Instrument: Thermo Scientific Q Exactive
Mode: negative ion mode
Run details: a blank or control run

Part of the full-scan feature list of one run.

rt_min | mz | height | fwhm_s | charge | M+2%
1.26 | 322.967 | 1.1e5 | 13 | - | -
1.26 | 215.092 | 1.1e5 | 6 | - | -
1.26 | 112.004 | 8.7e4 | 25 | - | -
1.26 | 187.061 | 8.2e4 | 8 | - | -
1.26 | 227.092 | 7.5e4 | 5 | - | -
1.26 | 80.917 | 6.7e4 | 12 | - | -
1.26 | 203.092 | 6.7e4 | 5 | - | -
1.26 | 238.969 | 5.8e4 | 6 | - | -
1.26 | 153.030 | 5.4e4 | 21 | - | -
1.26 | 155.083 | 5.3e4 | 20 | - | -
1.26 | 315.949 | 5.1e4 | 9 | - | -
1.26 | 200.129 | 5.0e4 | 9 | - | -
1.26 | 180.038 | 4.8e4 | 20 | - | -
1.27 | 119.077 | 1.7e5 | 10 | - | -
1.27 | 136.863 | 1.4e5 | 5 | - | -
1.27 | 173.082 | 1.2e5 | 11 | - | -
1.27 | 142.051 | 1.0e5 | 28 | - | -
1.27 | 125.036 | 1.0e5 | 19 | - | -
1.27 | 149.945 | 9.0e4 | 4 | - | -
1.27 | 186.113 | 8.8e4 | 20 | - | -
1.27 | 359.015 | 7.6e4 | 10 | - | -
1.27 | 178.973 | 7.5e4 | 10 | - | -
1.27 | 179.035 | 7.2e4 | 6 | - | -
1.27 | 119.025 | 5.5e4 | 20 | - | -
1.27 | 352.945 | 5.1e4 | 5 | - | -
1.27 | 128.933 | 4.6e4 | 8 | - | -
1.27 | 78.919 | 4.1e4 | 15 | - | -
1.28 | 194.906 | 1.4e5 | 17 | - | -
1.28 | 131.035 | 8.9e4 | 31 | - | -
1.28 | 111.009 | 7.2e4 | 22 | - | -
1.28 | 396.948 | 5.4e4 | 5 | - | -
1.28 | 169.050 | 5.1e4 | 15 | - | -
1.28 | 120.020 | 4.9e4 | 27 | - | -
1.28 | 121.014 | 3.8e4 | 15 | - | -
1.29 | 104.035 | 7.6e4 | 17 | - | -
1.29 | 116.935 | 7.6e4 | 7 | - | -
1.29 | 118.030 | 7.0e4 | 48 | - | -
1.29 | 236.992 | 6.2e4 | 8 | - | -
1.29 | 78.959 | 5.9e4 | 8 | - | -
1.29 | 130.059 | 5.0e4 | 37 | - | -
1.29 | 260.975 | 4.7e4 | 3 | - | -
1.29 | 154.051 | 4.6e4 | 23 | - | -
1.30 | 220.996 | 1.3e5 | 14 | - | -
1.30 | 235.974 | 1.1e5 | 25 | - | -
1.30 | 159.015 | 1.0e5 | 19 | - | -
1.30 | 128.072 | 8.0e4 | 20 | - | -
1.30 | 161.045 | 7.4e4 | 17 | - | -
1.30 | 285.026 | 4.7e4 | 16 | - | -
1.31 | 118.994 | 1.4e5 | 5 | - | -
1.31 | 76.012 | 8.9e4 | 22 | - | -
1.31 | 187.905 | 8.4e4 | 16 | - | -
1.31 | 158.989 | 7.7e4 | 24 | - | -
1.31 | 171.020 | 7.0e4 | 9 | - | -
1.31 | 197.020 | 6.2e4 | 31 | - | -
1.31 | 123.020 | 5.8e4 | 20 | - | -
1.31 | 168.103 | 5.0e4 | 16 | - | -
1.31 | 100.926 | 4.8e4 | 26 | - | -
1.31 | 140.035 | 4.5e4 | 21 | - | -
1.31 | 218.999 | 4.0e4 | 9 | - | -
1.31 | 157.006 | 3.9e4 | 12 | - | -
1.31 | 125.024 | 3.3e4 | 8 | - | -
1.32 | 106.024 | 7.6e4 | 21 | - | -
1.32 | 118.051 | 7.2e4 | 20 | - | -
1.32 | 129.019 | 5.3e4 | 28 | - | -
1.32 | 144.916 | 5.0e4 | 11 | - | -
1.32 | 134.097 | 5.0e4 | 22 | - | -
1.32 | 284.029 | 3.9e4 | 8 | - | -
1.32 | 166.062 | 3.8e4 | 20 | - | -
1.32 | 75.029 | 3.8e4 | 23 | - | -
1.33 | 127.015 | 9.7e4 | 26 | - | -
1.33 | 155.046 | 7.4e4 | 21 | - | -
1.33 | 96.009 | 7.3e4 | 25 | - | -
1.33 | 232.975 | 6.7e4 | 32 | - | -
1.33 | 105.019 | 5.9e4 | 6 | - | -
1.33 | 152.046 | 5.7e4 | 21 | - | -
1.34 | 110.025 | 1.3e5 | 22 | - | -
1.34 | 146.046 | 1.2e5 | 20 | - | -
1.34 | 102.020 | 9.1e4 | 27 | - | -
1.34 | 151.051 | 7.5e4 | 29 | - | -
1.34 | 136.991 | 4.2e4 | 26 | - | -
1.34 | 105.046 | 4.0e4 | 36 | - | -
1.35 | 105.954 | 6.6e4 | 19 | - | -
1.35 | 123.009 | 6.4e4 | 23 | - | -
1.35 | 88.997 | 4.9e4 | 19 | - | -
1.35 | 133.997 | 4.7e4 | 19 | - | -
1.35 | 74.988 | 3.8e4 | 16 | - | -
1.35 | 120.987 | 3.5e4 | 38 | - | -
1.35 | 246.930 | 2.9e4 | 9 | - | -
1.36 | 180.958 | 4.2e4 | 22 | - | -
1.36 | 115.991 | 3.7e4 | 11 | - | -
1.36 | 161.913 | 3.1e4 | 10 | - | -
1.37 | 232.082 | 5.3e4 | 20 | - | -
1.37 | 102.028 | 3.7e4 | 17 | - | -
1.37 | 91.029 | 3.4e4 | 21 | - | -
1.37 | 346.928 | 2.8e4 | 4 | - | -
1.38 | 105.019 | 6.6e4 | 6 | - | -
1.38 | 178.072 | 3.6e4 | 19 | - | -
1.38 | 196.994 | 2.8e4 | 7 | - | -
1.39 | 116.044 | 9.5e4 | 41 | - | -
1.39 | 112.015 | 6.3e4 | 26 | - | -
1.39 | 111.031 | 4.6e4 | 19 | - | -
1.39 | 278.000 | 3.9e4 | 10 | - | -
1.39 | 158.127 | 3.3e4 | 7 | - | -
1.39 | 417.595 | 2.4e4 | 5 | - | -
1.40 | 235.953 | 6.7e4 | 17 | - | -
1.40 | 156.943 | 3.7e4 | 5 | - | -
1.40 | 120.041 | 3.3e4 | 5 | - | -
1.40 | 155.035 | 3.2e4 | 8 | - | -
1.42 | 106.025 | 6.1e4 | 10 | - | -
1.42 | 389.540 | 3.6e4 | 6 | - | -
1.42 | 139.022 | 2.5e4 | 4 | - | -
1.42 | 398.982 | 3.3e4 | 20 | - | -
1.42 | 215.015 | 3.2e4 | 6 | - | -
1.43 | 134.036 | 4.9e4 | 25 | - | -
1.43 | 147.023 | 3.7e4 | 24 | - | -
1.43 | 145.062 | 3.2e4 | 5 | - | -
1.43 | 100.991 | 3.1e4 | 4 | - | -
1.43 | 193.108 | 2.9e4 | 4 | - | -
1.44 | 129.031 | 3.5e4 | 27 | - | -
1.46 | 219.977 | 1.3e5 | 15 | - | -
1.46 | 149.047 | 6.3e4 | 19 | - | -
1.46 | 259.970 | 5.3e4 | 28 | - | -
1.46 | 267.900 | 3.9e4 | 3 | - | -
1.46 | 156.944 | 3.7e4 | 6 | - | -
1.46 | 141.067 | 3.4e4 | 7 | - | -
1.46 | 128.010 | 3.4e4 | 6 | - | -
1.47 | 172.098 | 9.5e4 | 20 | - | -
1.47 | 301.981 | 7.7e4 | 16 | - | -
1.47 | 105.019 | 6.0e4 | 4 | - | -
1.47 | 112.023 | 5.8e4 | 18 | - | -
1.47 | 138.031 | 5.3e4 | 20 | - | -
1.47 | 140.072 | 3.8e4 | 21 | - | -
1.47 | 262.955 | 3.2e4 | 5 | - | -
1.47 | 238.994 | 3.1e4 | 20 | - | -
1.47 | 265.987 | 3.0e4 | 9 | - | -
1.47 | 368.006 | 2.6e4 | 5 | - | -
1.48 | 225.994 | 1.0e5 | 31 | - | -
1.48 | 107.036 | 7.8e4 | 22 | - | -
1.48 | 175.061 | 2.9e4 | 14 | - | -
1.49 | 383.984 | 4.0e4 | 22 | - | -
1.49 | 325.942 | 3.1e4 | 13 | - | -
1.49 | 187.051 | 3.0e4 | 5 | - | -
1.49 | 194.068 | 2.4e4 | 4 | - | -
1.50 | 162.020 | 6.7e4 | 20 | - | -
1.50 | 129.039 | 2.7e4 | 5 | - | -
1.51 | 92.011 | 1.3e5 | 18 | - | -
1.51 | 171.077 | 6.0e4 | 22 | - | -
1.51 | 112.052 | 3.2e4 | 25 | - | -
1.51 | 162.940 | 2.8e4 | 3 | - | -
1.52 | 132.923 | 9.3e4 | 21 | - | -
1.52 | 135.031 | 3.3e4 | 25 | - | -
1.52 | 159.915 | 2.9e4 | 9 | - | -
1.52 | 186.103 | 2.3e4 | 4 | - | -
1.53 | 100.934 | 9.9e4 | 22 | - | -
1.53 | 248.973 | 9.2e4 | 35 | - | -
1.53 | 286.003 | 4.7e4 | 27 | - | -
1.53 | 188.033 | 4.2e4 | 71 | - | -
1.53 | 291.989 | 2.9e4 | 5 | - | -
1.54 | 222.952 | 5.7e4 | 12 | - | -
1.54 | 154.915 | 5.5e4 | 11 | - | -
1.54 | 105.019 | 5.5e4 | 6 | - | -
1.54 | 162.042 | 4.5e4 | 14 | - | -
1.54 | 164.056 | 4.1e4 | 17 | - | -
1.54 | 157.976 | 3.5e4 | 28 | - | -
1.54 | 231.943 | 3.3e4 | 4 | - | -
1.54 | 243.124 | 2.4e4 | 4 | - | -
1.55 | 157.914 | 4.8e4 | 12 | - | -
1.56 | 169.017 | 1.7e5 | 19 | - | -
1.56 | 189.008 | 1.6e5 | 21 | - | -
1.56 | 122.025 | 1.5e5 | 21 | - | -
1.56 | 140.964 | 1.5e5 | 4 | - | -
1.56 | 204.000 | 8.6e4 | 30 | - | -
1.56 | 116.921 | 6.7e4 | 24 | - | -
1.56 | 239.033 | 6.1e4 | 14 | - | -
1.56 | 131.944 | 4.8e4 | 11 | - | -
1.56 | 113.926 | 4.3e4 | 21 | - | -
1.56 | 189.077 | 3.8e4 | 4 | - | -
1.57 | 160.914 | 8.2e4 | 9 | - | -
1.57 | 316.979 | 6.8e4 | 29 | - | -
1.57 | 227.041 | 6.4e4 | 10 | - | -
1.57 | 627.520 | 4.3e4 | 16 | - | -
1.57 | 240.964 | 3.8e4 | 15 | - | -
1.57 | 162.916 | 3.8e4 | 7 | - | -
1.57 | 362.960 | 3.6e4 | 13 | - | -
1.57 | 213.077 | 3.2e4 | 7 | - | -
1.57 | 180.926 | 2.7e4 | 15 | - | -
1.58 | 96.020 | 1.0e5 | 26 | - | -
1.58 | 108.996 | 6.6e4 | 14 | - | -
1.58 | 158.913 | 5.5e4 | 6 | - | -
1.58 | 136.863 | 5.2e4 | 14 | - | -
1.58 | 104.987 | 3.9e4 | 24 | - | -
1.58 | 655.552 | 3.7e4 | 8 | - | -
1.58 | 176.983 | 3.5e4 | 7 | - | -
1.58 | 238.969 | 3.4e4 | 8 | - | -
1.58 | 262.955 | 3.1e4 | 13 | - | -
1.58 | 246.930 | 2.4e4 | 6 | - | -
1.59 | 82.954 | 5.3e4 | 17 | - | -
1.59 | 188.905 | 3.4e4 | 11 | - | -
1.59 | 181.014 | 3.2e4 | 4 | - | -
1.59 | 346.928 | 3.2e4 | 5 | - | -
1.59 | 156.944 | 2.9e4 | 11 | - | -
1.60 | 110.976 | 1.5e5 | 18 | - | -
1.60 | 85.004 | 5.8e4 | 242 | - | -
1.60 | 100.991 | 2.4e4 | 9 | - | -
1.61 | 146.997 | 7.8e4 | 23 | - | -
1.61 | 267.900 | 4.0e4 | 13 | - | -
1.61 | 154.990 | 3.9e4 | 14 | - | -
1.61 | 192.088 | 2.6e4 | 6 | - | -
1.62 | 273.917 | 4.5e4 | 24 | - | -
1.62 | 98.036 | 3.1e4 | 14 | - | -
1.62 | 115.991 | 2.4e4 | 12 | - | -
1.62 | 120.041 | 2.0e4 | 4 | - | -
1.63 | 70.012 | 3.8e4 | 28 | - | -
1.63 | 91.030 | 3.4e4 | 15 | - | -
1.63 | 121.014 | 2.6e4 | 15 | - | -
1.63 | 204.913 | 2.5e4 | 12 | - | -
1.63 | 250.939 | 2.4e4 | 4 | - | -
1.64 | 85.974 | 1.4e5 | 7 | - | -
1.64 | 105.955 | 3.2e4 | 6 | - | -
1.64 | 404.970 | 2.4e4 | 6 | - | -
1.65 | 84.020 | 4.1e4 | 23 | - | -
1.65 | 272.922 | 2.5e4 | 7 | - | -
1.66 | 88.999 | 1.4e5 | 31 | - | -
1.66 | 289.948 | 4.3e4 | 22 | - | -
1.66 | 113.011 | 4.0e4 | 27 | - | -
1.66 | 331.959 | 3.4e4 | 20 | - | -
1.66 | 78.919 | 2.7e4 | 15 | - | -
1.66 | 177.056 | 2.7e4 | 11 | - | -
1.66 | 220.944 | 2.7e4 | 8 | - | -
1.66 | 166.957 | 2.5e4 | 10 | - | -
1.67 | 86.025 | 1.5e5 | 15 | - | -
1.67 | 144.975 | 5.1e4 | 14 | - | -
1.67 | 265.987 | 2.7e4 | 7 | - | -
1.68 | 87.003 | 1.7e5 | 36 | - | -
1.68 | 105.019 | 3.9e4 | 7 | - | -
1.68 | 92.034 | 2.5e4 | 6 | - | -
1.68 | 247.937 | 2.1e4 | 4 | - | -
1.68 | 142.016 | 2.0e4 | 6 | - | -
1.69 | 70.004 | 1.2e5 | 34 | - | -
1.69 | 112.923 | 2.5e4 | 12 | - | -
1.70 | 146.908 | 5.8e4 | 14 | - | -
1.70 | 313.909 | 2.4e4 | 4 | - | -
1.70 | 96.977 | 2.2e4 | 7 | - | -
1.72 | 93.021 | 1.1e5 | 27 | - | -
1.72 | 100.986 | 3.7e4 | 15 | - | -
1.72 | 91.030 | 3.3e4 | 4 | - | -
1.73 | 292.923 | 4.4e4 | 13 | - | -
1.73 | 154.994 | 3.4e4 | 22 | - | -
1.73 | 102.028 | 2.7e4 | 10 | - | -
1.74 | 198.954 | 3.3e4 | 21 | - | -
1.74 | 225.911 | 2.4e4 | 8 | - | -
1.75 | 135.956 | 3.8e4 | 14 | - | -
1.76 | 117.004 | 6.4e4 | 96 | - | -
1.76 | 111.031 | 2.2e4 | 3 | - | -
1.77 | 121.944 | 5.6e4 | 35 | - | -
1.77 | 105.960 | 3.1e4 | 18 | - | -
1.79 | 95.036 | 4.5e4 | 23 | - | -
1.79 | 228.969 | 2.9e4 | 17 | - | -
1.79 | 97.052 | 2.6e4 | 14 | - | -
1.79 | 160.954 | 2.4e4 | 3 | - | -
1.79 | 152.043 | 2.0e4 | 4 | - | -
1.80 | 90.010 | 4.0e4 | 30 | - | -
1.81 | 119.077 | 1.6e5 | 7 | - | -
1.81 | 86.025 | 1.6e5 | 13 | - | -
1.81 | 271.936 | 4.7e4 | 14 | - | -
1.81 | 117.042 | 3.4e4 | 21 | - | -
1.81 | 144.965 | 2.8e4 | 14 | - | -
1.81 | 403.306 | 2.7e4 | 9 | - | -
1.81 | 473.218 | 2.7e4 | 10 | - | -
1.81 | 190.859 | 2.1e4 | 5 | - | -
1.82 | 85.974 | 1.4e5 | 11 | - | -
1.82 | 118.994 | 1.3e5 | 14 | - | -
1.82 | 216.880 | 1.3e5 | 12 | - | -
1.82 | 624.576 | 4.1e4 | 10 | - | -
1.82 | 182.930 | 3.2e4 | 10 | - | -
1.82 | 337.908 | 3.1e4 | 10 | - | -
1.82 | 204.924 | 2.9e4 | 10 | - | -
1.82 | 315.075 | 2.6e4 | 10 | - | -
1.82 | 237.950 | 2.3e4 | 14 | - | -
1.82 | 227.129 | 2.1e4 | 2 | - | -
1.83 | 218.876 | 4.3e4 | 11 | - | -
1.83 | 314.078 | 3.5e4 | 17 | - | -
1.83 | 315.254 | 2.5e4 | 5 | - | -
1.84 | 187.861 | 8.3e4 | 11 | - | -
1.84 | 147.023 | 5.1e4 | 19 | - | -
1.84 | 83.036 | 4.1e4 | 22 | - | -
1.84 | 71.025 | 3.9e4 | 20 | - | -
1.85 | 82.041 | 1.4e5 | 26 | - | -
1.85 | 136.048 | 3.1e4 | 8 | - | -
1.85 | 353.216 | 2.6e4 | 7 | - | -
1.86 | 85.974 | 1.5e5 | 5 | - | -
1.86 | 118.993 | 1.5e5 | 3 | - | -
1.86 | 242.159 | 8.4e4 | 20 | - | -
1.86 | 140.025 | 4.5e4 | 231 | - | -
1.86 | 279.960 | 3.6e4 | 13 | - | -
1.86 | 164.964 | 3.2e4 | 10 | - | -
1.86 | 116.080 | 2.4e4 | 6 | - | -
1.87 | 166.016 | 1.3e5 | 231 | - | -
1.87 | 247.181 | 8.6e4 | 10 | - | -
1.87 | 623.573 | 7.7e4 | 10 | - | -
1.87 | 206.974 | 7.5e4 | 15 | - | -
1.87 | 190.016 | 5.7e4 | 21 | - | -
1.87 | 186.104 | 4.8e4 | 16 | - | -
1.87 | 209.851 | 4.5e4 | 7 | - | -
1.87 | 329.183 | 3.7e4 | 10 | - | -
1.87 | 226.145 | 2.8e4 | 5 | - | -
1.87 | 91.022 | 2.6e4 | 13 | - | -
1.87 | 157.006 | 2.4e4 | 5 | - | -
1.88 | 215.051 | 1.4e5 | 15 | - | -
1.88 | 88.999 | 8.5e4 | 7 | - | -
1.88 | 197.129 | 3.9e4 | 13 | - | -
1.88 | 293.179 | 3.4e4 | 10 | - | -
1.88 | 151.005 | 2.8e4 | 7 | - | -
1.88 | 135.971 | 2.3e4 | 5 | - | -
1.89 | 140.964 | 6.3e4 | 8 | - | -
1.89 | 210.946 | 5.8e4 | 10 | - | -
1.89 | 195.077 | 5.1e4 | 21 | - | -
1.89 | 243.009 | 4.6e4 | 18 | - | -
1.89 | 375.275 | 4.3e4 | 13 | - | -
1.89 | 240.925 | 3.9e4 | 10 | - | -
1.89 | 219.875 | 3.2e4 | 7 | - | -
1.89 | 74.033 | 2.9e4 | 14 | - | -
1.89 | 420.296 | 2.7e4 | 5 | - | -
1.89 | 219.175 | 2.3e4 | 4 | - | -
1.89 | 235.121 | 2.2e4 | 5 | - | -
1.90 | 165.020 | 1.4e5 | 173 | - | -
1.90 | 182.138 | 9.2e4 | 18 | - | -
1.90 | 286.202 | 6.1e4 | 11 | - | -
1.90 | 232.171 | 5.6e4 | 17 | - | -
1.90 | 106.919 | 2.8e4 | 4 | - | -
1.90 | 139.076 | 2.5e4 | 16 | - | -
1.91 | 151.043 | 7.9e4 | 14 | - | -
1.91 | 169.021 | 7.6e4 | 5 | - | -
1.91 | 197.906 | 7.5e4 | 9 | - | -
1.91 | 212.137 | 6.5e4 | 12 | - | -
1.91 | 189.858 | 5.1e4 | 11 | - | -
1.91 | 167.144 | 4.3e4 | 7 | - | -
1.91 | 243.179 | 4.0e4 | 10 | - | -
1.91 | 95.980 | 3.0e4 | 24 | - | -
1.92 | 162.940 | 1.1e5 | 10 | - | -
1.92 | 135.945 | 1.1e5 | 9 | - | -
1.92 | 117.046 | 7.5e4 | 18 | - | -
1.92 | 217.878 | 7.4e4 | 11 | - | -
1.92 | 254.176 | 7.2e4 | 12 | - | -
1.92 | 305.160 | 6.6e4 | 11 | - | -
1.92 | 216.877 | 5.4e4 | 9 | - | -
1.92 | 91.030 | 5.3e4 | 13 | - | -
1.92 | 161.914 | 4.0e4 | 9 | - | -
1.92 | 132.057 | 3.7e4 | 12 | - | -
1.92 | 474.041 | 3.4e4 | 7 | - | -
1.92 | 139.023 | 3.0e4 | 17 | - | -
1.93 | 297.153 | 1.7e5 | 9 | - | -
1.93 | 396.348 | 1.6e5 | 11 | 1 | -
1.93 | 353.342 | 1.1e5 | 4 | - | -
1.93 | 381.374 | 1.0e5 | 5 | - | -
1.93 | 339.200 | 9.9e4 | 11 | - | -
1.93 | 303.233 | 9.7e4 | 5 | - | -
1.93 | 395.389 | 9.1e4 | 4 | - | -
1.93 | 389.063 | 8.2e4 | 8 | - | -
1.93 | 249.892 | 7.5e4 | 6 | - | -
1.93 | 595.541 | 7.2e4 | 10 | - | -
1.93 | 401.899 | 6.8e4 | 9 | - | -
1.93 | 352.992 | 6.4e4 | 5 | - | -
1.93 | 119.061 | 6.0e4 | 16 | - | -
1.93 | 322.124 | 5.5e4 | 7 | - | -
1.93 | 290.070 | 5.5e4 | 6 | - | -
1.93 | 326.208 | 5.1e4 | 11 | - | -
1.93 | 122.894 | 4.8e4 | 8 | - | -
1.93 | 265.181 | 4.5e4 | 9 | - | -
1.93 | 81.046 | 4.3e4 | 10 | - | -
1.93 | 295.203 | 3.6e4 | 6 | - | -
1.93 | 247.899 | 3.5e4 | 5 | - | -
1.93 | 298.177 | 3.4e4 | 3 | - | -
1.93 | 159.965 | 3.3e4 | 17 | - | -
1.93 | 361.187 | 3.2e4 | 9 | - | -
1.93 | 321.155 | 2.8e4 | 9 | - | -
1.93 | 437.969 | 2.6e4 | 7 | - | -
1.94 | 266.187 | 1.4e5 | 14 | - | -
1.94 | 325.311 | 1.2e5 | 3 | - | -
1.94 | 352.213 | 1.0e5 | 12 | - | -
1.94 | 337.311 | 9.1e4 | 3 | - | -
1.94 | 147.093 | 8.1e4 | 14 | - | -
1.94 | 145.041 | 8.0e4 | 11 | - | -
1.94 | 198.904 | 7.7e4 | 7 | - | -
1.94 | 234.158 | 7.6e4 | 17 | - | -
1.94 | 240.902 | 6.8e4 | 7 | - | -
1.94 | 133.077 | 6.6e4 | 24 | - | -
1.94 | 288.008 | 5.2e4 | 23 | - | -
1.94 | 94.005 | 5.0e4 | 25 | - | -
1.95 | 193.090 | 1.4e5 | 3 | - | -
1.95 | 329.270 | 1.3e5 | 2 | - | -
1.95 | 295.264 | 1.1e5 | 3 | - | -
1.95 | 167.020 | 1.1e5 | 9 | - | -
1.95 | 113.061 | 1.1e5 | 14 | - | -
1.95 | 195.139 | 1.0e5 | 11 | - | -
1.95 | 425.364 | 8.9e4 | 2 | - | -
1.95 | 239.092 | 7.3e4 | 12 | - | -
1.95 | 207.139 | 6.4e4 | 8 | - | -
1.95 | 180.067 | 6.2e4 | 14 | - | -
1.95 | 136.017 | 5.9e4 | 30 | - | -
